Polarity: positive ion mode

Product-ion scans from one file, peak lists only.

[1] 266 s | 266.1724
m=190.370 i=100 / m=119.647 i=86 / m=189.629 i=82 / m=266.172 i=81 / m=54.393 i=80 / m=129.928 i=77 / m=97.176 i=73 / m=54.053 i=71 / m=100.431 i=70

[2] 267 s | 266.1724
m=159.429 i=100 / m=89.031 i=91 / m=103.396 i=81 / m=56.500 i=75 / m=57.395 i=73 / m=72.220 i=70 / m=204.538 i=69

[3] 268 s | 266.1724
m=220.529 i=100 / m=254.384 i=73 / m=245.367 i=72 / m=101.909 i=71 / m=110.557 i=69 / m=212.809 i=69 / m=136.528 i=65 / m=94.594 i=63 / m=142.087 i=61 / m=64.121 i=60 / m=50.628 i=59 / m=120.478 i=58 / m=184.651 i=58 / m=52.569 i=54

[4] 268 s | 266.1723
m=266.171 i=100 / m=220.514 i=11 / m=225.091 i=11 / m=114.491 i=10 / m=67.165 i=10 / m=250.060 i=10 / m=54.651 i=9

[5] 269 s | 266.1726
m=170.547 i=100 / m=107.956 i=98 / m=50.689 i=90

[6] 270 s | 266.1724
m=115.954 i=100 / m=51.044 i=100 / m=57.882 i=96 / m=107.711 i=93 / m=60.620 i=91 / m=216.658 i=91 / m=55.403 i=88

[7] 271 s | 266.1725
m=266.172 i=100 / m=220.517 i=67 / m=83.306 i=50 / m=135.127 i=50 / m=89.294 i=49 / m=59.516 i=44 / m=54.098 i=43

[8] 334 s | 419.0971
m=269.044 i=100 / m=281.044 i=52 / m=105.052 i=28 / m=380.188 i=27 / m=327.048 i=25 / m=71.093 i=24 / m=81.958 i=20

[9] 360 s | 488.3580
m=235.143 i=100 / m=89.059 i=33 / m=57.070 i=24 / m=348.227 i=24 / m=133.085 i=10 / m=232.098 i=7 / m=50.031 i=6 / m=93.947 i=5

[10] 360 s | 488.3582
m=235.144 i=100 / m=57.070 i=31 / m=89.060 i=18 / m=86.097 i=17 / m=304.262 i=15 / m=232.095 i=12 / m=122.068 i=11 / m=308.311 i=9 / m=121.066 i=8
